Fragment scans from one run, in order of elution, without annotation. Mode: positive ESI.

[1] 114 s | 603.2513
365.1368: 10000; 366.1357: 2361; 365.0449: 1807; 365.0961: 1451; 337.1081: 1294; 366.0929: 1180; 367.1221: 1180; 448.9305: 1038; 261.1053: 1024; 348.0078: 896; 414.2811: 882; 285.0695: 868; 167.0076: 839; 233.0786: 782; 569.1824: 768; 261.0466: 711; 408.0532: 697; 367.0672: 640; 262.1185: 612; 393.1478: 583; 409.0679: 569; 300.0826: 540; 299.1161: 526; 373.2316: 526; 427.0403: 512; 329.2036: 498; 551.1181: 498; 339.2159: 469

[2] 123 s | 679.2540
365.1343: 10000; 337.1010: 5718; 366.1355: 1971; 338.1035: 1223; 365.0264: 480; 367.1392: 342

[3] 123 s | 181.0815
181.0831: 10000; 148.9777: 2598; 159.9640: 1930; 123.0473: 1790; 88.9352: 1754; 157.9783: 1263; 131.9701: 1228; 81.0291: 1017

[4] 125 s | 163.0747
163.0776: 10000; 105.0206: 1093; 105.5824: 476

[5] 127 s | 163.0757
163.0730: 10000; 105.0354: 3770; 105.0159: 1603; 108.0969: 861

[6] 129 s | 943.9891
943.9969: 10000; 242.1178: 1260; 233.0698: 1240; 247.9350: 1120; 628.1710: 1000; 826.9116: 860; 648.2227: 840; 694.7712: 800; 337.0814: 780; 338.0991: 700; 931.3376: 560; 646.9429: 440; 927.4135: 400; 629.1967: 360; 664.3261: 300

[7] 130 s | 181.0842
181.0831: 10000; 105.0257: 2037; 99.9513: 1736; 113.9673: 1075; 159.9690: 1038; 175.0238: 981; 163.1136: 925

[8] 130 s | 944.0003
943.9993: 10000; 940.9701: 920; 481.1553: 759; 391.1949: 730; 547.9384: 715; 627.1412: 686; 433.1810: 671; 482.7671: 671; 677.9820: 584; 789.8842: 584; 243.0907: 569; 941.4700: 511; 902.8597: 496; 481.0337: 482; 409.8784: 438; 627.3168: 423; 818.0687: 409; 746.4374: 394; 321.2152: 380; 902.0203: 336; 658.9854: 307; 349.3751: 190

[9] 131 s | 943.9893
943.9821: 10000; 510.9257: 1470; 253.1355: 1444; 657.9744: 1287; 870.1392: 1234; 259.1183: 1181; 565.9572: 1129; 643.0654: 1129; 315.0950: 1076; 335.1722: 997; 789.9868: 945; 663.3745: 919; 457.9500: 866; 771.1011: 840; 674.2332: 814; 623.0811: 682; 734.2936: 682; 233.0710: 656; 504.0840: 656; 246.9249: 577; 265.1389: 577; 677.1968: 577; 635.2639: 499; 928.8360: 472; 809.4437: 394; 877.2717: 315

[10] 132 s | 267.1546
265.2530: 10000; 263.0495: 5461; 247.0727: 4893; 245.0427: 4679; 247.2416: 4185; 212.1399: 3971; 116.1044: 3475; 261.0590: 3119; 122.0977: 3049; 265.1778: 2270; 208.1245: 1489

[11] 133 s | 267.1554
267.1553: 10000; 245.0470: 2419; 247.0492: 1924; 197.0109: 1632; 160.9732: 1516; 258.0760: 1458; 217.0723: 1399; 231.1481: 1312; 138.1428: 1224; 249.1087: 1195; 263.0381: 1195; 215.9874: 554

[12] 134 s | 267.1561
267.1554: 10000; 245.0395: 1455; 245.0535: 1331; 227.0616: 1122; 131.0744: 1060; 243.0308: 1060; 181.0977: 977; 244.0734: 956; 263.0512: 956; 209.0473: 936; 208.9944: 915; 243.0543: 540; 157.1306: 499

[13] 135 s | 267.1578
165.9962: 10000; 245.0300: 9876; 249.2185: 8073; 107.0906: 7949; 265.2404: 7832; 248.2417: 7109; 97.1073: 6745; 97.0947: 6628; 247.0916: 6022; 153.0453: 5420; 251.2092: 5179; 244.9943: 4818; 250.1536: 4697; 243.0682: 4095

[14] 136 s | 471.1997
261.1062: 10000; 233.0807: 6255; 261.0660: 3635; 337.1038: 2166; 262.1091: 1871; 189.0368: 1685; 234.0795: 1577; 263.1043: 1550; 255.2248: 1096; 261.0331: 963; 322.7246: 856; 469.2726: 856; 300.9865: 802; 445.2384: 722; 453.3241: 562; 261.7917: 454; 261.9365: 321

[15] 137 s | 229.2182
211.0940: 10000; 149.0591: 8740; 105.0311: 3438; 212.0997: 2113; 149.1175: 2019; 107.0880: 1987; 112.0329: 1924; 169.0663: 1798; 106.0298: 1388; 155.1046: 1294; 207.0596: 1262; 87.1111: 1199

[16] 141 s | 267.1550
267.1524: 10000; 245.0483: 1666; 233.0763: 1222; 211.0766: 1130; 237.1012: 981; 209.0786: 889; 192.1957: 704; 213.1763: 593; 251.1907: 593; 265.1043: 555; 236.2420: 463; 233.0291: 407; 233.8911: 315; 233.1130: 278

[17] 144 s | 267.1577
267.1554: 10000; 237.2126: 1970; 249.1546: 1646; 147.0953: 1521; 117.9573: 1471; 181.0490: 1396; 227.0177: 1322; 215.0031: 1247; 221.0979: 1222; 184.8579: 1047; 265.1830: 1047; 245.0405: 948; 191.1413: 923; 264.0721: 898; 257.0724: 773; 244.9710: 573; 263.0601: 524; 211.0656: 399

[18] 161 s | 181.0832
181.0862: 10000; 163.1157: 995; 163.1283: 995; 141.9519: 975; 163.0782: 932; 159.9549: 784

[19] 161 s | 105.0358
105.0322: 10000; 95.0510: 1588

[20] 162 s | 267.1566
245.0540: 10000; 263.0564: 8848; 265.2377: 7047; 244.9868: 6393; 215.0297: 5082; 129.0710: 5000; 228.1919: 5000; 213.1083: 4833; 244.1157: 4588; 177.1349: 4016; 249.1123: 3768; 227.0280: 3605; 229.1237: 3442; 248.1277: 3278; 232.2101: 3113; 211.0471: 2949; 249.1473: 2786; 248.2482: 2459; 233.0406: 2130; 247.0786: 1967

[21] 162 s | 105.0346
105.0326: 10000; 105.0709: 4827; 105.3000: 757; 105.1183: 410

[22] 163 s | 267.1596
265.2369: 10000; 209.1034: 8499; 191.1613: 6501; 197.0128: 5600; 211.0271: 5502; 111.0825: 5201; 215.0255: 5099; 247.0899: 4901; 167.1128: 4803; 262.0986: 4502; 265.1150: 4502; 247.2369: 4100; 203.0928: 2500

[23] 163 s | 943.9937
943.9930: 10000; 355.8461: 1248; 567.0926: 1174; 363.1305: 1064; 531.1695: 1009; 168.9809: 972; 580.9174: 954; 337.0034: 917; 366.1406: 881; 769.9602: 881; 229.1072: 679; 337.1931: 679; 300.8094: 660; 656.3757: 642; 934.9247: 642; 663.3339: 605; 92.9733: 551; 662.1282: 551; 665.4104: 514; 339.2419: 459; 765.0784: 385; 463.3500: 330; 765.6400: 330

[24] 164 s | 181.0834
105.0312: 10000; 123.0315: 6601; 107.0861: 6406; 85.0337: 6212; 123.0773: 5824; 93.0700: 5242; 113.9667: 5047; 163.1548: 5047; 97.9646: 4953; 132.9436: 4953; 159.9529: 4659; 146.9930: 4368; 176.0184: 3980; 159.9687: 2912

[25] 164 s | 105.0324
105.0355: 10000; 104.9855: 1372; 105.0605: 1074

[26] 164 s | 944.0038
408.9854: 10000; 277.1455: 8835; 295.0255: 8835; 753.2841: 8496; 751.9648: 7832; 783.0122: 7832; 864.8993: 7168; 442.9421: 6497; 526.2057: 6331; 339.2383: 5332; 337.1012: 5000; 677.9371: 5000; 884.4302: 4499; 696.6946: 4333; 523.1428: 3499; 702.7438: 3499; 599.2222: 3166; 889.2922: 2834

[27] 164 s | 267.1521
227.0517: 10000; 215.0266: 8223; 183.1330: 7807; 179.0155: 7675; 217.0728: 7675; 245.0377: 7536; 183.0318: 7398; 263.0543: 7398; 151.0179: 7126; 177.0256: 7126; 249.1383: 7126; 235.1047: 6988; 206.0137: 6717; 145.8301: 6578; 249.1971: 6440; 139.0934: 5892; 165.1606: 5343; 251.2069: 5343; 229.0790: 4934; 99.0749: 2604

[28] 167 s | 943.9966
465.1529: 10000; 233.0880: 8606; 626.4069: 7846; 263.1000: 7598; 379.0988: 6584; 596.0540: 6584; 459.0644: 6457; 445.0010: 5950; 566.9337: 5824; 295.1398: 5570; 553.0674: 5317; 664.3673: 5317; 338.0974: 5190; 691.8042: 5190; 392.0443: 4810; 458.9051: 4683; 314.9785: 4557; 383.0026: 3923; 649.9720: 3672; 699.3181: 3165; 902.0526: 3165; 942.1443: 2785; 337.0856: 2405

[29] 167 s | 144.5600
122.0209: 10000; 127.0728: 2150; 105.0263: 1940; 98.9762: 1373

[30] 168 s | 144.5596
105.0304: 10000; 118.0569: 2111; 128.1119: 1818; 137.0155: 1721; 98.0623: 1201; 122.0002: 390

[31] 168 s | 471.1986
261.1087: 10000; 262.1166: 3909; 233.0729: 2448; 337.1144: 1686; 237.2120: 874; 217.0790: 799; 235.0903: 799; 261.0374: 699; 469.1823: 674; 371.2044: 587; 311.2606: 487; 234.0853: 475; 260.9570: 462; 267.0963: 437; 469.2701: 437; 283.0388: 424; 449.1735: 362; 317.0315: 337; 454.1515: 312; 430.2739: 287; 212.7573: 250

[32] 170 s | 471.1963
261.1114: 10000; 233.0754: 1823; 262.1134: 1560; 290.9158: 634; 227.0598: 565; 285.1750: 546; 233.1695: 517; 234.0757: 517; 161.0030: 458; 262.1778: 439; 365.1473: 439; 264.0667: 399; 432.3037: 399; 197.0121: 390; 236.0614: 380; 339.2222: 380; 263.1293: 370; 283.0155: 370; 389.0849: 361; 299.0016: 351; 469.2176: 341; 261.8421: 331; 301.1069: 322; 245.0448: 312; 303.1762: 292; 276.0388: 234; 260.1780: 224

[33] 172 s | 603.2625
365.1382: 10000; 261.1119: 3298; 337.1039: 2891; 366.1425: 2484; 262.1139: 2446; 251.0117: 1121; 340.2246: 942; 339.1012: 892; 448.1377: 866; 395.0627: 841; 353.1725: 803; 338.1096: 790; 243.0971: 688; 261.0843: 688; 390.9377: 637; 357.2401: 624; 244.1368: 599; 321.1861: 599; 339.2249: 599; 473.1133: 586; 263.0966: 573; 283.0043: 548; 397.1197: 548; 362.9667: 535; 317.1112: 484; 396.2195: 484; 409.0929: 484; 366.0962: 471

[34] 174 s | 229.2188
149.0597: 10000; 105.0309: 6006; 211.0941: 3687; 229.2190: 2139; 124.0324: 1108; 213.1529: 980; 135.0909: 825

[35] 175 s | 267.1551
267.1522: 10000; 134.0592: 3057; 109.1059: 2739; 123.1130: 2620; 160.9813: 2620; 209.1021: 2581; 231.1402: 2581; 178.9994: 2539; 187.0055: 2539; 265.1411: 2460; 251.1997: 2183; 191.0450: 2142; 247.2237: 2063; 121.0658: 1984; 141.0140: 1904; 262.0938: 1825; 240.0943: 1428; 245.0116: 1428; 233.0443: 1151

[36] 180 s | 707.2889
365.1269: 10000; 366.1427: 3862; 338.1033: 1436; 337.1014: 1329; 366.1021: 896; 367.1466: 703; 364.8950: 607; 247.0299: 559; 312.9934: 549; 335.2166: 520; 338.0664: 511; 423.1521: 491; 553.1977: 385; 243.0943: 376; 439.1821: 356; 409.0540: 337; 427.1566: 318; 535.0945: 318; 520.5647: 289; 369.9116: 231

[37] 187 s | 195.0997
195.0960: 10000; 177.0719: 454

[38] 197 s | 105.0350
105.0342: 10000; 95.0301: 1205

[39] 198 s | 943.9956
943.9933: 10000; 837.7620: 926; 337.1027: 892; 631.9624: 892; 321.9231: 875; 693.1569: 875; 321.2197: 825; 347.9763: 808; 666.1728: 775; 664.3326: 741; 396.9975: 707; 792.2057: 690; 487.9981: 623; 697.2767: 623; 702.8900: 589; 602.9888: 505; 849.2705: 438; 462.2522: 421; 621.9175: 421; 609.0018: 404; 936.8429: 387; 427.2402: 320; 661.5187: 320; 724.6376: 303; 901.9979: 202

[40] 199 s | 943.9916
943.9920: 10000; 338.9357: 909; 655.9697: 685; 774.3272: 648; 430.9308: 598; 901.9019: 585; 474.8837: 573; 233.0800: 548; 773.0521: 511; 331.2278: 498; 723.1842: 498; 227.9235: 461; 906.9440: 448; 745.3277: 423; 668.1993: 411; 769.9813: 411; 822.7139: 411; 163.0729: 399; 405.2179: 386; 627.2145: 386; 456.9322: 311; 897.3388: 299; 664.3900: 286; 479.1197: 262; 509.1333: 249; 627.3770: 249; 939.5433: 249; 599.0117: 212

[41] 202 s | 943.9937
434.4828: 10000; 412.8996: 9846; 587.1367: 8890; 337.1026: 8258; 661.3380: 7462; 595.1774: 7143; 775.2396: 6984; 233.0672: 6830; 261.1157: 6830; 456.0134: 6830; 531.0449: 6830; 680.9911: 6352; 574.9739: 6033; 693.9774: 6033; 940.8525: 5874; 533.2935: 5714; 697.9304: 5714; 742.0439: 5558; 631.1863: 5398; 571.3071: 5239; 764.3846: 4923; 939.1394: 4445; 733.0392: 4129; 677.8793: 3335; 882.0026: 3176; 623.3206: 3016; 874.2071: 2857; 701.0897: 2699

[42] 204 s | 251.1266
251.1271: 10000; 95.0878: 1688; 197.1147: 1655; 223.0277: 1624; 233.1297: 1493; 196.9965: 1266; 217.0320: 1136; 215.1298: 942

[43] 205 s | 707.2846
365.1324: 10000; 366.1404: 6343; 367.1443: 1160; 329.9973: 723; 421.1631: 713; 99.0831: 638; 673.9174: 638; 425.1338: 596; 337.0979: 553; 535.0984: 553; 160.9830: 543; 361.2055: 521; 481.2729: 511; 287.0181: 490; 366.0562: 490; 409.1305: 490; 411.0570: 457; 395.1385: 447; 366.0281: 436; 387.0930: 436; 280.0423: 425; 648.7877: 415; 373.2172: 404; 549.2924: 372; 658.9863: 362; 406.9984: 351; 367.0687: 341; 705.1483: 330

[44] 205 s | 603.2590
365.1359: 10000; 261.1084: 2472; 366.1283: 1648; 337.0974: 1606; 259.1025: 1159; 160.9948: 824; 262.1263: 824; 291.1847: 810; 567.1986: 656; 217.0757: 629; 267.0569: 629; 371.2150: 629; 601.1343: 629; 270.9395: 615; 247.0629: 573; 565.3884: 559; 255.0566: 545; 276.0703: 545; 233.0878: 517; 415.1482: 503; 274.7924: 489; 323.1352: 489; 381.0285: 461; 429.1077: 447; 447.1762: 447; 364.9922: 433; 365.9128: 433; 291.0417: 335

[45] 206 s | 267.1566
267.1534: 10000; 245.0458: 2527; 192.1853: 1003; 221.1200: 906; 227.0211: 824; 211.0523: 783; 98.9720: 742; 209.1246: 742; 233.0512: 714; 243.0268: 687; 164.0644: 659; 249.1839: 632; 265.2404: 604; 263.0435: 577; 255.0904: 563; 248.1979: 536; 248.2495: 536; 222.9880: 508; 243.0746: 494; 261.0628: 439; 180.0145: 398; 160.9889: 302

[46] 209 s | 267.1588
247.0862: 10000; 95.0874: 6611; 233.2308: 6343; 175.0047: 6075; 248.2328: 5449; 141.1078: 5272; 209.1225: 5272; 237.1151: 5181; 248.1713: 4914; 249.1249: 4914; 265.0657: 4732; 265.0872: 4732; 153.1270: 4646; 262.0866: 4288; 245.0320: 3929; 182.9380: 3752; 219.0846: 3752; 233.1242: 3752; 263.0541: 3752; 208.1606: 3661; 217.0698: 2947; 247.2425: 2591; 248.0888: 2323

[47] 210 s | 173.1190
173.1167: 10000; 150.0036: 4402; 109.1045: 3494; 155.1027: 3206; 90.0272: 3157; 127.0828: 3015; 156.1329: 2917; 132.0667: 2632; 99.0839: 2345; 155.0582: 2345; 135.0719: 1436

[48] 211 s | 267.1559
267.1552: 10000; 263.9762: 1157; 197.1361: 1103; 191.1714: 1031; 163.0771: 995; 141.1229: 922; 233.1284: 832; 241.0659: 814; 247.0705: 778; 99.0359: 705; 248.0904: 669; 245.0408: 633; 184.0030: 615; 260.9725: 452; 215.0266: 434; 247.7311: 217

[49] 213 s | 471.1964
261.1127: 10000; 233.0757: 5474; 234.0867: 2198; 261.0683: 1240; 262.1178: 1076; 128.0753: 725; 217.0793: 678; 235.0949: 643; 315.1015: 597; 261.0424: 562; 429.1677: 526; 340.2304: 503; 469.2349: 503; 167.0723: 491; 411.1702: 491; 433.2057: 479; 435.1451: 468; 197.1146: 456; 337.2038: 456; 339.1306: 456; 218.0750: 433; 235.0726: 433; 105.0372: 409; 211.0733: 386; 301.1939: 363; 315.1925: 363; 293.1888: 351; 263.0928: 234

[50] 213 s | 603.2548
365.1328: 10000; 337.1053: 2686; 262.1161: 1774; 366.1525: 1625; 409.0317: 1337; 261.0999: 1290; 337.0820: 1118; 366.1313: 979; 366.0837: 887; 229.9194: 795; 319.0139: 737; 338.0905: 726; 337.0505: 703; 321.2095: 692; 284.2697: 657; 318.9873: 634; 233.0801: 587; 238.1513: 576; 215.0203: 565; 247.9422: 565; 289.1309: 565; 289.0941: 553; 337.1876: 553; 219.0623: 541; 262.0703: 530; 559.2783: 530; 293.0338: 518; 339.1072: 507

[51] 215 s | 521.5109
337.1051: 10000; 365.1454: 4075; 211.0676: 3057; 247.9346: 2452; 233.0804: 2302; 487.1613: 2264; 425.0311: 2189; 281.1316: 2075; 338.0808: 2000; 367.0360: 1962; 453.8888: 1925; 351.2243: 1887; 237.9539: 1849; 227.9197: 1812; 250.9056: 1736; 200.9704: 1660; 302.9911: 1660; 311.2508: 1660; 349.0368: 1660; 487.1184: 1622; 311.1960: 1510; 519.2704: 1472; 182.2104: 1321; 304.9691: 1283; 260.9760: 1094; 283.0937: 1057; 338.1255: 1057; 283.1552: 981

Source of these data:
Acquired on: maXis
Study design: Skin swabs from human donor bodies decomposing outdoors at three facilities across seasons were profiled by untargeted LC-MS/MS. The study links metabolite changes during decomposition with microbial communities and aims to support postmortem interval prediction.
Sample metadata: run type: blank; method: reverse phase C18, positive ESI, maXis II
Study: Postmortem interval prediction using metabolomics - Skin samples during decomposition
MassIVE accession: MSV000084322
